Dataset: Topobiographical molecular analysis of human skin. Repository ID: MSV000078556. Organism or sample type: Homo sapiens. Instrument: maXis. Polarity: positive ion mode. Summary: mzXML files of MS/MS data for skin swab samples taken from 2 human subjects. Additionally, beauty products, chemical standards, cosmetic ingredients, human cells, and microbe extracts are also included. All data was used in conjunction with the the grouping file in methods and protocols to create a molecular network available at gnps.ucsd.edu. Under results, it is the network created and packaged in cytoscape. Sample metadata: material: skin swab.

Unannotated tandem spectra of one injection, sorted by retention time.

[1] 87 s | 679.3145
SMALL PEAKS: 125.0922 / 215.0256 / 222.1061 / 244.1074 / 275.9075 / 339.0948 / 340.9828 / 362.4157 / 371.0929 / 382.9245 / 472.7717 / 503.0883 / 517.1565 / 521.1397 / 539.9824 | MID-SIZE PEAKS: 219.0883 / 338.1091 / 366.1388 / 367.1559 / 410.6586 | BIG PEAKS: 337.1044 / 365.1358

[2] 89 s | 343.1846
SMALL PEAKS: 131.0952 / 131.8955 | MID-SIZE PEAKS: 106.0385 / 123.9607 / 127.0768 / 135.0445 / 136.9364 / 154.1011 / 164.0783 / 181.0517 / 181.0862 / 183.0979 / 184.1063 / 186.0454 / 215.0460 / 239.1934 / 242.1203 / 252.2411 / 322.9557 / 323.1129 | BIG PEAKS: 105.0330 / 163.0753

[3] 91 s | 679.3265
SMALL PEAKS: 105.0324 / 192.8067 / 199.0570 / 227.0536 / 307.1961 / 339.1095 / 386.1528 / 401.1058 / 438.9415 / 441.7242 / 463.0952 / 473.5589 / 511.0079 / 517.7039 / 531.5380 | MID-SIZE PEAKS: 213.0593 / 338.1078 / 366.1397 / 367.1410 / 393.0779 | BIG PEAKS: 337.1044 / 365.1356

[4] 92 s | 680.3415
SMALL PEAKS: 163.0634 / 217.1124 / 243.0742 / 338.1693 / 339.1133 / 365.0550 / 395.0646 / 508.0685 / 510.2174 / 512.4158 / 523.7471 / 533.0060 / 541.7166 / 550.1712 / 559.6174 / 619.5513 / 671.9682 | MID-SIZE PEAKS: 338.1063 / 366.1387 / 367.1375 | BIG PEAKS: 337.1069 / 365.1358

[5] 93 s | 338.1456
MID-SIZE PEAKS: 111.0560 / 122.0995 / 129.1023 / 163.0253 / 163.0710 / 197.0760 / 205.0681 / 208.1688 / 256.0891 / 258.2444 / 261.1343 / 263.0946 / 270.0900 / 328.2041 / 336.1359 | BIG PEAKS: 121.0385 / 181.0837 / 183.0991 / 209.0648 / 269.0781 / 321.1054 / 323.1181

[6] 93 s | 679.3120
SMALL PEAKS: 105.0337 / 212.1057 / 223.0346 / 305.1367 / 310.1233 / 326.0286 / 326.0717 / 336.3291 / 337.9548 / 340.0988 / 389.0494 / 428.2113 / 431.0631 / 525.1494 / 568.7125 / 599.6127 / 611.0786 | MID-SIZE PEAKS: 338.1088 / 367.1450 | BIG PEAKS: 337.1035 / 365.1355 / 366.1386

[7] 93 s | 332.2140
SMALL PEAKS: 123.1144 / 132.1034 / 133.8895 / 149.1729 / 151.0623 / 154.0690 / 173.0732 / 202.0811 / 203.0970 / 203.1168 / 216.0765 / 224.0274 / 229.8618 / 243.1346 / 261.1793 / 293.1364 | MID-SIZE PEAKS: 105.0335 / 106.0373 / 150.0618 / 162.0798 / 201.0870 | BIG PEAKS: 149.0597

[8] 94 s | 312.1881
MID-SIZE PEAKS: 103.0552 / 105.0333 / 115.0862 / 120.0802 / 141.0617 / 153.0515 / 195.0132 / 195.1076 / 211.1656 / 254.1551 / 259.1749 / 281.1534 / 289.1605 / 289.7220 / 294.1810 / 295.1916 / 300.9626 / 303.1486 / 303.1741 / 310.1192 / 312.1899 | BIG PEAKS: 149.0596

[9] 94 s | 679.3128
SMALL PEAKS: 153.0047 / 199.0710 / 227.0820 / 243.1020 / 317.0908 / 336.2160 / 351.1872 / 366.1003 / 368.1497 / 385.9379 / 399.0935 / 453.9803 / 542.9433 / 576.5815 / 675.7044 / 676.0197 | MID-SIZE PEAKS: 338.1061 / 339.1097 / 366.1395 / 367.1375 | BIG PEAKS: 337.1065 / 365.1353

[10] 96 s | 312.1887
MID-SIZE PEAKS: 102.8979 / 105.0327 / 116.0721 / 125.0389 / 137.0551 / 166.0842 / 174.0502 / 181.0854 / 183.1175 / 193.0608 / 207.0402 / 233.0772 / 240.1292 / 247.1143 / 289.1741 / 293.1161 / 293.1943 / 294.1411 / 295.1790 / 297.1909 / 303.1452 | BIG PEAKS: 149.0598

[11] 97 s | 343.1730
SMALL PEAKS: 123.9298 / 124.0848 / 180.0047 / 203.0149 / 208.9643 / 223.0169 / 236.0919 | MID-SIZE PEAKS: 103.0734 / 106.0355 / 111.0435 / 113.0977 / 115.0107 / 152.0571 / 164.0780 / 165.0753 / 183.0987 / 208.1517 / 255.0722 / 283.2712 / 314.2087 | BIG PEAKS: 105.0336 / 163.0756

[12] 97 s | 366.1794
BIG PEAKS: 105.0305 / 125.0945 / 135.1185 / 138.9892 / 163.0762 / 177.0454 / 181.0812 / 198.0878 / 203.0574 / 210.1097 / 223.1030 / 226.7437 / 230.0488 / 231.0450 / 232.0797 / 243.0997 / 285.8469 / 300.1046 / 313.1629 / 319.1335 / 324.1325 / 348.1167

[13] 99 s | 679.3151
SMALL PEAKS: 105.0345 / 217.1358 / 261.0637 / 269.0977 / 303.0670 / 315.2527 / 327.1821 / 329.1053 / 337.0589 / 366.0978 / 400.9508 / 467.4956 / 497.0377 / 541.1153 / 600.2167 | MID-SIZE PEAKS: 338.1053 / 367.1415 / 430.1927 / 601.5326 | BIG PEAKS: 337.1059 / 365.1356 / 366.1406

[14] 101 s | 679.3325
SMALL PEAKS: 110.0714 / 195.0833 / 196.0225 / 291.0401 / 314.9951 / 324.8237 / 344.1515 / 353.0977 / 366.8275 / 474.0526 / 509.5711 / 511.0622 / 511.1521 / 532.9695 / 535.8696 / 658.0283 / 676.3097 | MID-SIZE PEAKS: 338.1018 / 339.1110 | BIG PEAKS: 337.1061 / 365.1360 / 366.1405

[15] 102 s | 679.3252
SMALL PEAKS: 180.0713 / 242.1111 / 243.0968 / 293.1092 / 297.9832 / 326.0215 / 340.0438 / 368.9896 / 394.0970 / 519.2749 / 565.0629 | MID-SIZE PEAKS: 163.0710 / 338.1093 / 339.1104 / 367.1447 / 409.9943 / 476.8920 / 491.5388 / 565.5261 | BIG PEAKS: 337.1056 / 365.1367 / 366.1366

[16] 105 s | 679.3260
SMALL PEAKS: 105.0324 / 150.9801 / 169.0583 / 170.0913 / 189.1169 / 237.1040 / 307.9038 / 339.1644 / 348.1869 / 386.2387 / 472.0544 / 483.8857 / 501.0880 / 554.3198 | MID-SIZE PEAKS: 110.0726 / 338.1089 / 339.1251 / 354.1255 / 367.1348 | BIG PEAKS: 337.1042 / 365.1356 / 366.1362

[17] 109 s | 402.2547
MID-SIZE PEAKS: 95.0568 / 111.0784 / 132.1149 / 139.0712 / 157.1219 / 164.1202 / 185.0516 / 186.8817 / 205.0027 / 210.1356 / 245.1128 / 255.1465 / 265.1550 / 266.1737 / 277.0019 / 313.0714 / 314.0677 / 325.0064 / 381.1917 | BIG PEAKS: 110.0706 / 209.1407 / 237.1357

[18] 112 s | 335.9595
MID-SIZE PEAKS: 151.0413 / 255.2690 / 320.1383 | BIG PEAKS: 101.0708 / 105.0347 / 110.0720 / 126.0547 / 129.1010 / 149.0564 / 150.0665 / 199.0908 / 281.8975 / 308.0959 / 308.8991 / 317.0839 / 319.8513 / 324.1945 / 331.7182 / 331.9101 / 331.9391 / 333.1537 / 334.1520

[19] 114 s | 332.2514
MID-SIZE PEAKS: 106.0353 / 108.0532 / 114.9510 / 118.0648 / 120.0803 / 129.1013 / 136.0747 / 149.0322 / 150.0632 / 151.0609 / 162.0698 / 187.0666 / 200.1833 / 220.1079 / 227.1786 / 231.1629 / 232.0858 / 239.1259 / 268.1397 | BIG PEAKS: 105.0340 / 149.0588 / 199.1815

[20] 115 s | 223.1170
BIG PEAKS: 95.9701 / 103.0553 / 105.0314 / 107.0462 / 107.0883 / 116.0708 / 119.0173 / 124.1247 / 125.0590 / 129.0998 / 130.0526 / 153.9902 / 161.1095 / 165.0907 / 172.0861 / 177.9301 / 191.0857 / 197.0120 / 207.0983 / 207.1233 / 221.0796 / 221.1105

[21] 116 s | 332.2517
MID-SIZE PEAKS: 105.0344 / 110.0694 / 125.0746 / 139.0713 / 146.9860 / 150.0612 / 165.0831 / 171.0705 / 188.0723 / 199.1791 / 204.0674 / 225.1271 / 227.1805 / 246.0405 / 248.8051 / 256.0830 / 267.1186 / 271.1205 / 273.1112 / 273.1507 / 327.2075 | BIG PEAKS: 149.0603

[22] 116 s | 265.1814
SMALL PEAKS: 91.0518 / 105.0335 / 105.0713 / 116.0708 / 118.0854 / 135.0770 / 136.0608 / 137.0878 / 144.0839 / 165.0779 / 173.0551 / 186.0700 / 217.1360 / 219.0717 / 219.9841 / 245.0965 / 247.2399 / 249.1313 | MID-SIZE PEAKS: 103.0556 / 121.0836 / 219.1484 | BIG PEAKS: 120.0807

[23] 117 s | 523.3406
BIG PEAKS: 110.0714 / 202.0794 / 210.0896 / 227.1128 / 308.1101 / 322.1440 / 375.6899 / 376.1902 / 378.6940 / 395.1993 / 395.7033 / 404.1966 / 407.2047 / 408.2183 / 415.2016 / 428.2032 / 428.7105 / 436.7231 / 441.7036 / 508.0017 / 515.5902 / 515.9227

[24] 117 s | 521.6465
MID-SIZE PEAKS: 227.1526 / 501.2583 | BIG PEAKS: 129.1021 / 226.1565 / 253.1643 / 349.1847 / 375.6942 / 378.6915 / 379.1924 / 404.2018 / 407.1974 / 413.2106 / 450.7168 / 451.2195 / 480.2269 / 507.7337 / 508.2408 / 515.5854 / 515.9229 / 516.2563 / 516.5946 / 518.9218

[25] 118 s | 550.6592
MID-SIZE PEAKS: 271.0959 / 365.1323 / 408.2015 / 408.7025 / 494.7348 / 514.2410 | BIG PEAKS: 193.0846 / 202.0820 / 227.1153 / 337.1066 / 349.1837 / 404.2026 / 422.2061 / 450.7249 / 462.2676 / 494.2361 / 502.2340 / 544.5974 / 544.9333 / 545.2682 / 545.5956 / 549.0388

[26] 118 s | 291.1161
SMALL PEAKS: 95.0490 / 183.0476 / 225.0971 | MID-SIZE PEAKS: 105.0679 / 115.0530 / 124.0494 / 127.0396 / 131.0536 / 140.0427 / 143.0494 / 147.0434 / 148.0508 / 163.0365 / 166.0591 / 169.0511 / 189.0559 / 207.0662 / 273.0854 / 289.1293 | BIG PEAKS: 123.0441 / 139.0391 / 165.0554

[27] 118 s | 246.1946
MID-SIZE PEAKS: 103.0775 / 109.0622 / 111.0393 / 119.0476 / 121.0627 / 125.1034 / 137.0621 / 139.0384 / 144.1014 / 144.9586 / 149.0880 / 155.0727 / 158.8813 / 186.1007 / 188.0979 / 189.1143 / 197.1208 / 203.0404 / 211.0589 / 215.1541 / 219.0738 | BIG PEAKS: 187.0947

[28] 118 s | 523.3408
BIG PEAKS: 112.0861 / 115.0854 / 129.1037 / 139.0360 / 145.0625 / 202.0802 / 226.1522 / 243.1115 / 265.1357 / 322.1525 / 322.6559 / 365.6724 / 375.6900 / 395.1947 / 407.1935 / 408.2227 / 450.7188 / 452.2218 / 455.5579 / 484.2404 / 515.5923 / 515.9178

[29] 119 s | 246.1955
SMALL PEAKS: 109.1036 / 127.0776 / 129.0975 / 147.0462 / 147.1141 / 164.1111 / 170.0655 / 186.1106 / 191.0962 / 201.1298 / 219.0972 / 220.9936 / 223.0792 / 226.0841 / 227.0911 / 227.1150 / 243.0959 | MID-SIZE PEAKS: 144.1017 / 188.1014 / 192.0311 / 244.1279 | BIG PEAKS: 187.0972

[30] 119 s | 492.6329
MID-SIZE PEAKS: 139.0371 / 173.1279 / 202.0796 / 207.0699 / 241.0995 / 253.0986 / 280.1324 / 286.1438 / 292.0898 / 310.1102 / 317.1711 / 366.1662 / 409.2057 / 422.7089 / 450.7136 / 489.2774 | BIG PEAKS: 184.0716 / 291.0869 / 408.2072 / 422.2084 / 486.5777 / 486.9103

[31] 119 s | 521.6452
BIG PEAKS: 129.1030 / 226.1542 / 227.1159 / 269.1564 / 286.1124 / 291.0876 / 303.0948 / 304.0854 / 323.1075 / 337.0996 / 341.2277 / 399.2267 / 422.2118 / 435.1245 / 462.2602 / 486.5750 / 494.7333 / 497.2141 / 515.5923 / 515.9213 / 516.2487 / 519.2866

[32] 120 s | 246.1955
SMALL PEAKS: 129.0785 / 129.1016 / 144.0998 / 199.1796 / 202.1293 / 226.0894 / 229.1086 / 244.1281 | MID-SIZE PEAKS: 188.1010 | BIG PEAKS: 187.0962

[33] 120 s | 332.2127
MID-SIZE PEAKS: 105.0337 / 106.0379 / 129.1020 / 140.0411 / 146.0665 / 150.0621 / 150.1044 / 163.0735 / 197.1597 / 273.1438 / 287.0480 / 298.1376 / 313.0703 / 313.1864 / 315.1224 / 316.1280 / 317.1336 / 321.0684 / 324.1967 / 327.1712 / 329.0294 | BIG PEAKS: 149.0599

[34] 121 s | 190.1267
SMALL PEAKS: 95.0509 / 95.0897 / 97.9886 / 110.0702 / 111.0413 / 113.0236 / 127.1352 / 139.9894 / 145.0136 / 147.0486 / 153.1376 / 154.1258 / 168.0517 / 169.0300 / 173.1051 / 174.1027 | MID-SIZE PEAKS: 145.1073 / 167.9773 / 170.0589 / 172.0957 / 172.1303 | BIG PEAKS: 144.1020

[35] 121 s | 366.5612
BIG PEAKS: 110.0707 / 120.0803 / 138.8157 / 164.1137 / 166.0871 / 171.0738 / 181.1320 / 227.0956 / 235.1245 / 243.0959 / 253.1059 / 254.9387 / 298.1361 / 325.6949 / 336.1068 / 345.1886 / 360.8461 / 361.1983 / 363.2226 / 364.2085 / 364.4096 / 364.8500

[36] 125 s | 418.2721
MID-SIZE PEAKS: 306.1620 / 308.1949 / 330.0258 / 341.1228 / 344.1756 / 366.2133 / 366.7133 / 371.2274 | BIG PEAKS: 106.0496 / 129.1013 / 201.1275 / 220.1315 / 351.7155 / 352.1936 / 356.7049 / 357.7048 / 365.7096 / 398.1937 / 400.2150 / 409.2229 / 409.7199 / 416.2077

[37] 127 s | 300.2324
SMALL PEAKS: 97.1011 / 152.0628 / 201.1271 / 221.1423 / 265.1660 / 273.1123 / 274.1669 / 281.3170 / 285.1159 / 285.1764 / 285.2758 | MID-SIZE PEAKS: 94.0400 / 134.0899 / 135.1047 / 177.1116 / 195.1189 / 239.1495 / 253.0841 / 284.1767 | BIG PEAKS: 133.0854 / 137.0592 / 283.1750

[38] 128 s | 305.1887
SMALL PEAKS: 94.0405 / 136.1072 / 139.0635 | MID-SIZE PEAKS: 122.0370 / 129.1027 / 138.0627 / 273.1115 | BIG PEAKS: 137.0598

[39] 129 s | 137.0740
MID-SIZE PEAKS: 82.0622 / 107.0470 / 109.1036 / 111.0539 / 111.0811 / 119.0476 / 123.0404 / 133.0213 | BIG PEAKS: 94.0412 / 103.0472 / 108.0326 / 112.0459 / 121.0518 / 122.0374 / 133.0626 / 135.1162

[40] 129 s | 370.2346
MID-SIZE PEAKS: 109.0371 / 121.0407 / 123.0416 / 201.1157 / 210.0799 / 218.0567 / 219.0354 / 223.0917 / 224.2031 / 255.0848 / 266.1315 / 269.1531 / 352.2039 / 362.2154 | BIG PEAKS: 110.0720 / 171.1032 / 182.0771 / 225.1090 / 243.1672 / 266.0796 / 348.2242 / 359.9562

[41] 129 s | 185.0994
MID-SIZE PEAKS: 95.0064 / 106.0394 / 109.0309 / 109.0689 / 110.9722 / 112.0484 / 119.0845 / 126.0659 / 128.0470 / 136.0491 / 139.1157 / 140.0224 / 155.0652 / 156.0471 / 157.1294 / 166.0975 / 170.0561 / 183.0583 / 183.1018 | BIG PEAKS: 125.0583 / 153.0537 / 154.0615

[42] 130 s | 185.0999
MID-SIZE PEAKS: 95.0122 / 97.9691 / 99.0452 / 110.0350 / 112.0114 / 123.0796 / 137.0992 / 139.0383 / 141.0911 / 141.9548 / 145.9311 / 151.0741 / 155.0682 / 159.9697 / 163.9431 / 165.0883 / 166.0869 / 170.0574 / 174.0739 | BIG PEAKS: 125.0600 / 153.0548 / 154.0625

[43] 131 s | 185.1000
SMALL PEAKS: 95.0859 / 111.0470 / 117.9849 / 123.0448 / 124.0538 / 150.0923 / 154.0074 / 169.0567 / 171.0618 / 183.1023 | MID-SIZE PEAKS: 95.0085 / 110.0352 / 121.0671 / 123.0785 / 139.0388 / 155.0662 / 165.0846 / 167.1038 / 170.0569 | BIG PEAKS: 125.0602 / 153.0548 / 154.0607

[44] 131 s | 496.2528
SMALL PEAKS: 97.0281 / 139.0371 / 263.0909 / 337.0988 / 460.4083 | MID-SIZE PEAKS: 110.0714 / 125.0603 / 153.0556 / 154.0596 / 155.0306 / 170.0562 / 186.0852 / 194.0605 / 275.0960 / 281.1011 / 299.1136 / 317.1290 / 347.1330 / 348.1338 / 401.2296 / 453.9256 | BIG PEAKS: 185.0809

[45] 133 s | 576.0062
MID-SIZE PEAKS: 265.1281 / 356.1423 / 398.2009 / 415.2057 / 507.7385 / 541.2542 / 551.2617 / 569.9459 | BIG PEAKS: 145.0604 / 182.0830 / 240.1349 / 337.1037 / 365.1398 / 378.6870 / 450.7163 / 472.2338 / 479.2264 / 485.7260 / 513.2683 / 529.2509 / 570.2767 / 570.6118

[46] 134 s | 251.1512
MID-SIZE PEAKS: 93.0420 / 95.0626 / 123.0836 / 155.0802 / 211.0012 / 216.0592 / 217.1213 / 219.0944 / 221.1208 / 234.2250 | BIG PEAKS: 98.9732 / 108.0781 / 121.0381 / 130.0821 / 151.0536 / 170.9716 / 188.0729 / 190.0589 / 195.0440 / 199.0264 / 203.0340 / 248.1156

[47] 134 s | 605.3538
MID-SIZE PEAKS: 115.0485 / 145.0606 / 343.1804 / 512.2410 / 531.2728 / 539.2626 / 571.2552 / 602.2629 | BIG PEAKS: 136.0793 / 182.0806 / 328.1446 / 337.1030 / 365.1356 / 366.1482 / 422.2025 / 498.1532 / 498.6515 / 523.2364 / 544.6060 / 561.2465 / 598.9543 / 599.2880

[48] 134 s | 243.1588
SMALL PEAKS: 131.0567 / 141.0642 / 149.0905 / 199.1328 / 217.1213 | MID-SIZE PEAKS: 95.0510 / 99.0424 / 101.0589 / 129.0644 / 130.0889 / 131.8271 / 133.1017 / 156.0771 / 185.0680 / 195.1245 / 198.1339 / 201.1130 / 205.0825 / 226.9474 / 241.1397 | BIG PEAKS: 132.1016 / 197.1286

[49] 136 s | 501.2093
MID-SIZE PEAKS: 115.0363 / 153.0542 / 155.0677 / 163.0407 / 182.0832 / 189.0488 / 209.0776 / 251.0755 / 298.0245 / 301.1436 / 302.9979 / 378.1855 / 394.7685 / 444.9984 / 484.5731 / 492.2535 / 494.2714 / 495.1957 / 497.0024 / 499.1547 | BIG PEAKS: 185.0802 / 498.1530

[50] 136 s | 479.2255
MID-SIZE PEAKS: 115.0377 / 133.0479 / 153.0552 / 167.0709 / 178.0636 / 179.0347 / 182.0572 / 197.0805 / 210.0825 / 235.1013 / 251.0921 / 263.0911 / 275.0890 / 282.1064 / 299.1103 / 317.1240 | BIG PEAKS: 185.0801 / 194.0570 / 209.0809 / 227.0906 / 281.1045 / 311.1103

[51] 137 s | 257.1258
MID-SIZE PEAKS: 99.0463 / 105.0345 / 105.0694 / 117.0882 / 120.0911 / 122.0369 / 138.0577 / 149.0941 / 163.0748 / 166.0926 / 175.0739 / 175.1142 / 177.0850 / 181.0870 / 183.1026 / 200.1357 / 221.1133 / 253.0502 / 255.1176 | BIG PEAKS: 133.0645 / 137.0601 / 165.0931

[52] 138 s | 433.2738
MID-SIZE PEAKS: 120.0777 / 130.0505 / 155.0478 / 160.1191 / 175.0730 / 185.0525 / 203.0675 / 230.1120 / 232.1736 / 256.1298 / 257.1306 / 274.1009 / 274.1373 / 285.1260 / 286.1310 / 289.8269 / 393.2015 / 415.2126 / 417.1757 | BIG PEAKS: 231.1684 / 284.1236 / 302.1338

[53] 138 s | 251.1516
BIG PEAKS: 103.0532 / 105.0325 / 105.0732 / 121.0407 / 123.0526 / 131.0703 / 151.0779 / 155.0676 / 163.1218 / 169.0558 / 173.0795 / 176.0599 / 179.1041 / 180.1113 / 190.1245 / 195.0716 / 197.1235 / 207.1088 / 209.1510 / 215.1169 / 233.1288 / 238.0786

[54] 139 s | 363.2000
BIG PEAKS: 105.0330 / 120.0781 / 143.1151 / 146.1243 / 155.0727 / 163.0770 / 164.0793 / 165.0859 / 171.1145 / 176.0838 / 185.1609 / 187.9841 / 191.0661 / 230.1379 / 243.1010 / 258.1008 / 260.0432 / 282.1446 / 302.0331 / 305.1536 / 322.2203 / 344.7050

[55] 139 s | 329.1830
MID-SIZE PEAKS: 91.0534 / 105.0341 / 117.0710 / 120.0811 / 127.1173 / 133.0899 / 137.0751 / 151.1146 / 164.0628 / 166.0874 / 167.0883 / 169.1320 / 173.1300 / 177.1082 / 233.0773 / 242.9999 / 271.9722 / 285.0609 / 290.2063 | BIG PEAKS: 136.0757 / 149.0600 / 228.1593

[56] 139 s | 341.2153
MID-SIZE PEAKS: 103.0371 / 107.0759 / 133.0851 / 143.0856 / 155.0405 / 171.0782 / 184.0577 / 185.1031 / 188.0850 / 189.0460 / 197.9227 / 222.0886 / 231.1115 / 255.0563 / 297.1548 / 317.8243 / 325.1284 / 327.1988 / 339.1730 / 339.2114 | BIG PEAKS: 105.0327 / 163.0757

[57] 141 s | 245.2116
MID-SIZE PEAKS: 99.0454 / 109.0662 / 118.0648 / 129.0637 / 133.1033 / 141.0642 / 154.0987 / 168.0234 / 169.1248 / 180.1301 / 193.1233 / 198.1316 / 200.1020 / 207.1032 / 212.1337 / 225.1229 / 227.0582 / 243.1345 | BIG PEAKS: 132.1018 / 153.0904 / 197.1281 / 211.1339

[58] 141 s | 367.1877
SMALL PEAKS: 105.0299 / 105.0692 / 120.0834 / 137.0993 / 140.0600 / 152.0693 / 164.0525 / 185.0841 / 278.1480 / 279.1642 / 322.1729 / 322.2309 / 348.1518 | MID-SIZE PEAKS: 121.0398 / 139.0508 / 207.1158 / 243.0973 / 304.1669 / 305.1503 / 323.1619 / 349.1376 | BIG PEAKS: 365.1357

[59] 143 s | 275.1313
SMALL PEAKS: 115.0559 / 166.0618 / 229.0966 | MID-SIZE PEAKS: 116.0513 / 118.0642 / 128.0619 / 129.0706 / 130.0663 / 154.0641 / 155.0681 / 156.0809 / 160.0961 / 167.0738 / 184.0748 / 188.0711 / 212.0722 / 231.1101 / 240.0653 / 258.0763 | BIG PEAKS: 159.0914 / 202.0863 / 203.0884

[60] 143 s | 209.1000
BIG PEAKS: 95.0761 / 96.0888 / 106.0373 / 110.0713 / 110.0984 / 113.0595 / 115.0576 / 119.0866 / 121.0648 / 123.0796 / 132.0919 / 141.0216 / 149.0618 / 149.0960 / 151.0534 / 151.0705 / 161.1375 / 165.0931 / 181.0544 / 191.1059 / 207.0972 / 207.1386

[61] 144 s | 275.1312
SMALL PEAKS: 157.0862 / 166.0718 / 167.0722 / 223.1303 | MID-SIZE PEAKS: 118.0651 / 128.0594 / 129.0686 / 130.0659 / 156.0804 / 158.1148 / 160.0947 / 168.0839 / 184.0756 / 185.1044 / 188.0688 / 203.0906 / 229.0980 / 240.0655 / 243.1225 / 258.0756 | BIG PEAKS: 159.0909 / 202.0859

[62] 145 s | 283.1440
MID-SIZE PEAKS: 98.9770 / 105.0357 / 105.0696 / 123.0383 / 146.0593 / 152.0815 / 157.1268 / 159.1143 / 176.9870 / 207.1431 / 214.1461 / 217.0566 / 218.1359 / 221.1324 / 221.9877 / 237.0305 / 245.0993 / 246.0652 / 247.2455 / 253.1640 / 265.1457 | BIG PEAKS: 281.1359

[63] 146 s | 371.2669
SMALL PEAKS: 89.0595 / 113.0362 / 132.1032 / 135.0910 / 175.0949 / 195.1220 / 221.0229 / 239.1495 / 312.1430 / 326.1695 / 328.2032 / 354.1516 / 354.2152 | MID-SIZE PEAKS: 131.0709 / 134.0902 / 178.1130 / 221.1392 / 265.1615 / 283.1736 / 327.2015 | BIG PEAKS: 133.0858 / 177.1123
